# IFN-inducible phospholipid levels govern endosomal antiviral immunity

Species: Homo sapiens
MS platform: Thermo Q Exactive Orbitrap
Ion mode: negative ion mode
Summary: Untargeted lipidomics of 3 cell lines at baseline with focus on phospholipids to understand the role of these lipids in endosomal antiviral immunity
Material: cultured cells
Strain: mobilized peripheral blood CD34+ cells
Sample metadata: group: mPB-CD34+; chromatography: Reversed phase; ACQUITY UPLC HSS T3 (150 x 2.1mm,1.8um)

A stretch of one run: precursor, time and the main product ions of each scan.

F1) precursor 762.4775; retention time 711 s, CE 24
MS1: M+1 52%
- MAJOR (over 40%): 61.9871
- MODERATE (10 to 40%): 92.0749,627.5240,717.5675,253.2160,156.1722
- MINOR (up to 10%): 133.1550

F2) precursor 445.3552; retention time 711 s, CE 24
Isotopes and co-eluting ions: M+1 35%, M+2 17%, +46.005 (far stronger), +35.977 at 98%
- MAJOR (over 40%): 445.3574
- MODERATE (10 to 40%): 325.1855,61.9870,440.9290,375.8253,372.3991,108.0170,60.0765,98.9553,92.0760,53.9941

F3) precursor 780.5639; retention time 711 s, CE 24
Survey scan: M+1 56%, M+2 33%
- MAJOR (over 40%): 61.9870
- MODERATE (10 to 40%): 333.2799,305.2486
- MINOR (up to 10%): 331.1624,188.8122,104.1266,57.9162,61.9569

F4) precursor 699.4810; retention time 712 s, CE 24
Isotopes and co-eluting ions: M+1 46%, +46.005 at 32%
- MAJOR (over 40%): 61.9870,699.4785
- MODERATE (10 to 40%): 505.3239
- MINOR (up to 10%): 281.2491,92.0729,506.3246,341.7411,587.2664,146.9648,417.9366,507.3243,538.4383,247.2522,237.8930,171.8027,151.9518,53.9750,50.9099

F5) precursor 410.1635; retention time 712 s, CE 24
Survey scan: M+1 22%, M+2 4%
- MAJOR (over 40%): 325.1850
- MODERATE (10 to 40%): 326.1878,61.9869
- MINOR (up to 10%): 410.1663,92.0730,64.0270,81.9561,114.9505

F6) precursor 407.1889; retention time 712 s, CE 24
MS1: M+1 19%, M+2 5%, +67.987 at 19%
- MAJOR (over 40%): 339.1998,325.1861,340.2036
- MODERATE (10 to 40%): 92.0754,61.9869,82.0756,67.9873,77.0026,188.0031

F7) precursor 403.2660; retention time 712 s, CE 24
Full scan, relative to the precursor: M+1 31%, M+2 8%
- MAJOR (over 40%): 403.2654
- MODERATE (10 to 40%): 61.9870,92.0755,269.0358,146.9660,291.9582,52.8971

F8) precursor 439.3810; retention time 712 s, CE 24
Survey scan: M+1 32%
- MAJOR (over 40%): 125.0961,92.0743
- MODERATE (10 to 40%): 339.1974,439.3812,61.9870,332.8313,205.7612,212.2208

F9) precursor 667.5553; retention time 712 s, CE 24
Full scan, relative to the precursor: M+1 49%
- MAJOR (over 40%): 435.6265,74.3244,78.1846,60.3658,51.6486,53.2914

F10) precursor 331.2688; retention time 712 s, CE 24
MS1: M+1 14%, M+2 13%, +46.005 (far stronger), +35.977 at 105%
- MAJOR (over 40%): 331.2691,92.0744
- MODERATE (10 to 40%): 252.3229,296.5932,116.3318,55.2817,153.3548,110.2554,62.6392,80.6594

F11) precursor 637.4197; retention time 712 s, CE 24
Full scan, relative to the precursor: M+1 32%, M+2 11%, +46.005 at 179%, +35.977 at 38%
- MAJOR (over 40%): 505.3227,506.3267,92.0733
- MODERATE (10 to 40%): 452.0457,342.9873,383.8981,121.1318,63.9710

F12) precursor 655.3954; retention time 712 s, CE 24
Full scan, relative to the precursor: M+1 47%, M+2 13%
- MAJOR (over 40%): 59.0124,547.4308,234.2346,400.3227,221.1175,83.9550,411.3078,75.0723,61.9869

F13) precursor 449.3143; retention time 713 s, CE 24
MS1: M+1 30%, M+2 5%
- MAJOR (over 40%): 61.9870,175.2228,155.5554,67.2754,68.6328,55.5639

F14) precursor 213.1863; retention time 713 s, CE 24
- MAJOR (over 40%): 213.1858,61.9871
- MODERATE (10 to 40%): 167.8722,168.9887,59.0124,180.0339,180.8583
- MINOR (up to 10%): 128.0096,197.9923,83.0236,148.9879,82.0411,86.9608

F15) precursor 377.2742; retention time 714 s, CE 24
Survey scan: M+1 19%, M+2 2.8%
- MAJOR (over 40%): 92.0730,61.9869
- MODERATE (10 to 40%): 238.8228,106.1270,92.0786

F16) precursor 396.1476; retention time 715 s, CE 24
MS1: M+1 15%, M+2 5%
- MAJOR (over 40%): 311.1693
- MODERATE (10 to 40%): 61.9870,312.1726,339.2011,92.0729
- MINOR (up to 10%): 83.0488,158.1770,139.8844,147.1064

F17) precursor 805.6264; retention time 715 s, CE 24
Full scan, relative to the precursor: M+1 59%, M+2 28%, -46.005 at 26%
- MAJOR (over 40%): 281.2486,627.5197,255.2339,628.5211
- MODERATE (10 to 40%): 282.2542,760.6200,759.6224,61.9868,744.5582,314.1570,283.2636,149.9633,251.2057,70.0387

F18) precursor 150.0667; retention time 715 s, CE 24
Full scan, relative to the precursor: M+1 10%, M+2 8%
- MAJOR (over 40%): 65.0132,65.9971,83.0237,61.9870,150.0670,63.9912,92.0735
- MODERATE (10 to 40%): 92.0242,136.0151,52.9448

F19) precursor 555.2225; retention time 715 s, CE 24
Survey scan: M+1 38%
- MAJOR (over 40%): 92.0734,497.1687,61.9869
- MODERATE (10 to 40%): 126.0722,498.1743,302.3350,543.0714,213.7660,66.0098

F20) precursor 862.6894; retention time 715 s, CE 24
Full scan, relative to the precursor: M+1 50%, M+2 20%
- MAJOR (over 40%): 847.6584,92.0721,92.0774,862.6823,367.4178,281.2483,61.9872,467.9253,411.3491,301.1846,116.0823,474.4337

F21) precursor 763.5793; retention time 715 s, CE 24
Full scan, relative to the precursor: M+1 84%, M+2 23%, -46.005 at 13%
- MAJOR (over 40%): 61.9871
- MODERATE (10 to 40%): 627.5214,255.2339,717.5735,427.4301,146.0142,344.9652,247.1272,253.2188,194.0288,625.9802,218.1707,319.7269,60.9056

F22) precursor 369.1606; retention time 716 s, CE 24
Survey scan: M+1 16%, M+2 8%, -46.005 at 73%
- MAJOR (over 40%): 311.1695,61.9869
- MODERATE (10 to 40%): 284.8221,312.1722,194.0909,92.0720

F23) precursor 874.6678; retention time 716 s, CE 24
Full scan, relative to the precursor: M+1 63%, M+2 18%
- MAJOR (over 40%): 61.9871
- MODERATE (10 to 40%): 798.6603,92.0757,797.6568,799.6605,741.6028,366.9245
- MINOR (up to 10%): 277.2404,127.0004,70.1034

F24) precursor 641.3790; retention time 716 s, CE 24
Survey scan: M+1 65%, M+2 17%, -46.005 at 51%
- MAJOR (over 40%): 92.0750,463.2751,595.3709,61.9868,505.3262,638.0828,564.2599
- MODERATE (10 to 40%): 303.1926,102.0353,113.9171

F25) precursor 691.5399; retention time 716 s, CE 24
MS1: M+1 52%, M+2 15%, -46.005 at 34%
- MAJOR (over 40%): 92.0736,645.5347,646.5280,61.9869,299.9320
- MODERATE (10 to 40%): 547.7570,687.5745,193.2068,312.3007,376.2464,98.9054,85.1165,83.9134,73.0616,152.8623,190.8921,69.0723

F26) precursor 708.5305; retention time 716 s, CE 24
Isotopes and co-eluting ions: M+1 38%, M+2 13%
- MAJOR (over 40%): 61.9870
- MODERATE (10 to 40%): 679.5078,91.8671,84.0438

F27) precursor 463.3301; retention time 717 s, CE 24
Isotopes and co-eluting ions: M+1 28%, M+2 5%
- MAJOR (over 40%): 59.0125
- MODERATE (10 to 40%): 61.9871,461.3342
- MINOR (up to 10%): 92.0750,200.7899

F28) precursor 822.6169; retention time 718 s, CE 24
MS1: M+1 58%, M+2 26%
- MAJOR (over 40%): 61.9870
- MINOR (up to 10%): 794.1053,59.0595,119.9618,91.9037

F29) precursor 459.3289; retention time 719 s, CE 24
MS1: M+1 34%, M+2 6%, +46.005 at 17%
- MAJOR (over 40%): 459.3281
- MINOR (up to 10%): 51.0376,339.1999,92.0722,283.2637,92.0768,217.8799,434.0904,51.0355,61.9870,51.0792

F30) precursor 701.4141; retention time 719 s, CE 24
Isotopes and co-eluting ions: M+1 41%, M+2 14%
- MAJOR (over 40%): 61.9871
- MODERATE (10 to 40%): 699.4771,255.2339
- MINOR (up to 10%): 281.2493,292.1828,623.4053,83.9102,73.0089

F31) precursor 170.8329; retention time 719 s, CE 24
- MAJOR (over 40%): 170.8326,125.8914
- MODERATE (10 to 40%): 61.9871,168.8358,59.0124,168.9890,127.1119
- MINOR (up to 10%): 89.0229,134.8642,169.1235,153.0920,157.8968,81.9190,57.0334

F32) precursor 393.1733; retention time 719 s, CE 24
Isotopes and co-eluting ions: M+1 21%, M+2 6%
- MAJOR (over 40%): 59.0125
- MODERATE (10 to 40%): 325.1841,61.9870,311.1696
- MINOR (up to 10%): 92.0736,326.1884,60.0158,101.9311,312.1718

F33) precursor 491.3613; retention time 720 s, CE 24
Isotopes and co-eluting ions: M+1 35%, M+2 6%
- MAJOR (over 40%): 92.0754,325.1852,389.1311,363.9587,271.0665,446.1888,61.9869,133.9913,114.0984

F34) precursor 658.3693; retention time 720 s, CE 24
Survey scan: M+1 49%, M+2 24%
- MAJOR (over 40%): 61.9870
- MODERATE (10 to 40%): 92.0729
- MINOR (up to 10%): 498.2064,311.1674,54.9513

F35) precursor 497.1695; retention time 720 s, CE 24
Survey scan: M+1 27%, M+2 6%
- MAJOR (over 40%): 497.1677
- MODERATE (10 to 40%): 171.9832,92.0717,61.9870,146.9650,195.9158,339.1988,348.8767,156.0795,195.9351
- MINOR (up to 10%): 105.9778,50.0141

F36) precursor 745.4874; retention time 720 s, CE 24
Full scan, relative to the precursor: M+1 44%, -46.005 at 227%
- MAJOR (over 40%): 699.4774,281.2487,283.2645
- MODERATE (10 to 40%): 700.4863,92.0730,282.2509,496.4214,619.1303,722.0480,59.9817,65.0247

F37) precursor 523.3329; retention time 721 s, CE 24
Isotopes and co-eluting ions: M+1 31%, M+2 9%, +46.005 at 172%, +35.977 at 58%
- MAJOR (over 40%): 391.2364
- MODERATE (10 to 40%): 61.9872,392.2383,119.9455,167.1680,331.7907,282.8846,53.0723

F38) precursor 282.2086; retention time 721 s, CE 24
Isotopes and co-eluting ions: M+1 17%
- MAJOR (over 40%): 282.2090
- MODERATE (10 to 40%): 264.1966,97.0156,239.2018,61.9871,182.1215,266.8479,263.1532,158.0981,76.9384,55.0356,50.9287

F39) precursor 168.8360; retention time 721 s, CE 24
- MAJOR (over 40%): 168.8357,83.0238,61.9870
- MODERATE (10 to 40%): 59.0124
- MINOR (up to 10%): 134.8643,132.8663,125.0715,151.9793,57.0330,152.0958,66.9471

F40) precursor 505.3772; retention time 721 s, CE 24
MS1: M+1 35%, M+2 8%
- MAJOR (over 40%): 59.0125
- MODERATE (10 to 40%): 459.3280
- MINOR (up to 10%): 445.3541,446.3569,460.3324

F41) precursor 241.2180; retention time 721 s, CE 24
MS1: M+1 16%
- MAJOR (over 40%): 241.2177
- MODERATE (10 to 40%): 61.9871,59.0124,92.0737,239.2021
- MINOR (up to 10%): 225.1494,108.0676,100.9673,195.9302,73.8810,157.9303,85.9123

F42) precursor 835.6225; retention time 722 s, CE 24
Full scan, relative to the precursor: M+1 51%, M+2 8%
- MAJOR (over 40%): 61.9870
- MODERATE (10 to 40%): 92.0731,281.2488,282.2531,80.0175,279.0143,240.7501,331.3615,311.2985,112.8725

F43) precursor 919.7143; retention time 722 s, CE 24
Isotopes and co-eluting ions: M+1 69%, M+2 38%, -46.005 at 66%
- MAJOR (over 40%): 741.6143,92.0761
- MODERATE (10 to 40%): 146.9649,508.4190,71.0494

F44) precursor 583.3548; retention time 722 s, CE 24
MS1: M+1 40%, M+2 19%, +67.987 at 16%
- MAJOR (over 40%): 391.2356
- MODERATE (10 to 40%): 523.3339,92.0756,61.9868,463.2137,508.6182,146.9678,82.9729,91.9348

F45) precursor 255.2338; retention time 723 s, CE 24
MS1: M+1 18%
- MAJOR (over 40%): 255.2334
- MINOR (up to 10%): 253.2177

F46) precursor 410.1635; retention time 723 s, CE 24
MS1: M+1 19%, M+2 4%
- MAJOR (over 40%): 325.1850
- MODERATE (10 to 40%): 326.1891,61.9869
- MINOR (up to 10%): 146.9660,332.7692,73.9697,58.0867

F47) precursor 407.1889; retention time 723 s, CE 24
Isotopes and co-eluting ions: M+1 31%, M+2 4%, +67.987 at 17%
- MAJOR (over 40%): 339.2005,325.1837
- MODERATE (10 to 40%): 340.2046,61.9870,326.1877,325.1496,292.9342,279.7961,144.9783,134.9272,71.9994,150.0235

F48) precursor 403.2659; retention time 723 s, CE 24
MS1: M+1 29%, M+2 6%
- MAJOR (over 40%): 403.2649,61.9870
- MODERATE (10 to 40%): 269.0342,193.9676

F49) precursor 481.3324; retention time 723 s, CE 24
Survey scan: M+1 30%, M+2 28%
- MAJOR (over 40%): 61.9870,92.0760,332.8979,359.4128,117.9432,311.1664,129.1239,57.9112
- MODERATE (10 to 40%): 73.0954,63.9408

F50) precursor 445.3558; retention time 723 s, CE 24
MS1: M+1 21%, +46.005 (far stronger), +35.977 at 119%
- MAJOR (over 40%): 445.3551,92.0756
- MODERATE (10 to 40%): 325.1866,430.7707,332.0038,286.7598,232.0538,64.9932,66.9476

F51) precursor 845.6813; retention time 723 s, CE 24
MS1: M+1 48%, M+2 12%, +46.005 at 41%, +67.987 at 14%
- MAJOR (over 40%): 281.2492,771.6373,83.0237,772.6470,168.0427
- MODERATE (10 to 40%): 61.9871,581.8703,168.0771,157.1111,413.3721,82.9828

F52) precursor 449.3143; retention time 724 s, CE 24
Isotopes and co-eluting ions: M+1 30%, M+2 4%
- MAJOR (over 40%): 61.9869,333.4131,269.0358,447.1362,424.6901,440.3976,376.0389,68.9825

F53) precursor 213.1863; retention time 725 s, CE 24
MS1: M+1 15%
- MAJOR (over 40%): 213.1857,61.9870
- MODERATE (10 to 40%): 180.0332,167.8724,168.9886,128.0343,197.9909
- MINOR (up to 10%): 92.0737,180.8583,59.0126,158.1741,179.8597,136.0667,108.0641

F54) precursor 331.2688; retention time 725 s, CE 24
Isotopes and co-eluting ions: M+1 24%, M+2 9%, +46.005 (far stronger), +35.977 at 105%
- MAJOR (over 40%): 331.2683
- MODERATE (10 to 40%): 92.0755,138.7736,139.5222,74.4411,81.1328,96.5573,70.0946,138.7615

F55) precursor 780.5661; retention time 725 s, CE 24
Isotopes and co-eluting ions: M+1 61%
- MAJOR (over 40%): 61.9870
- MODERATE (10 to 40%): 333.2806,425.1114
- MINOR (up to 10%): 148.2808,422.5901,123.7110,76.1438,84.2058

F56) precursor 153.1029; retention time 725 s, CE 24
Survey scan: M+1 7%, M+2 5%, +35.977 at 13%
- MAJOR (over 40%): 81.0445
- MODERATE (10 to 40%): 95.0603,83.0486,153.1026,83.0236,65.9971,151.0873,77.0691

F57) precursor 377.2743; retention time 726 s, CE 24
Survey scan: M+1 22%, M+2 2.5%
- MAJOR (over 40%): 92.0747
- MODERATE (10 to 40%): 153.8222,65.1789,77.7604,310.4618

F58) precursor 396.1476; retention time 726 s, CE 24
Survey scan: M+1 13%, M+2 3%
- MAJOR (over 40%): 311.1695
- MODERATE (10 to 40%): 61.9870,312.1731,339.2013,83.0487,92.0736
- MINOR (up to 10%): 146.9649,371.0216,396.1421,143.9809,106.0595

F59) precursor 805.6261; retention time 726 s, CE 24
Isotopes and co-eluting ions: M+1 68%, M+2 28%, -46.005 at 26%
- MAJOR (over 40%): 627.5224,281.2501,255.2335,628.5241
- MODERATE (10 to 40%): 92.0758,760.6208,759.6196,282.2522,537.1163,553.2329,225.2241,542.3636,102.1055,69.8899,115.9197,106.9289

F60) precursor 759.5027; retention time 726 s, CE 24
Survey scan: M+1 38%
- MAJOR (over 40%): 699.4799,700.4847,61.9869
- MODERATE (10 to 40%): 406.9970,138.8761,207.0466,594.5350,449.0215,695.5989,430.3550
- MINOR (up to 10%): 80.0210
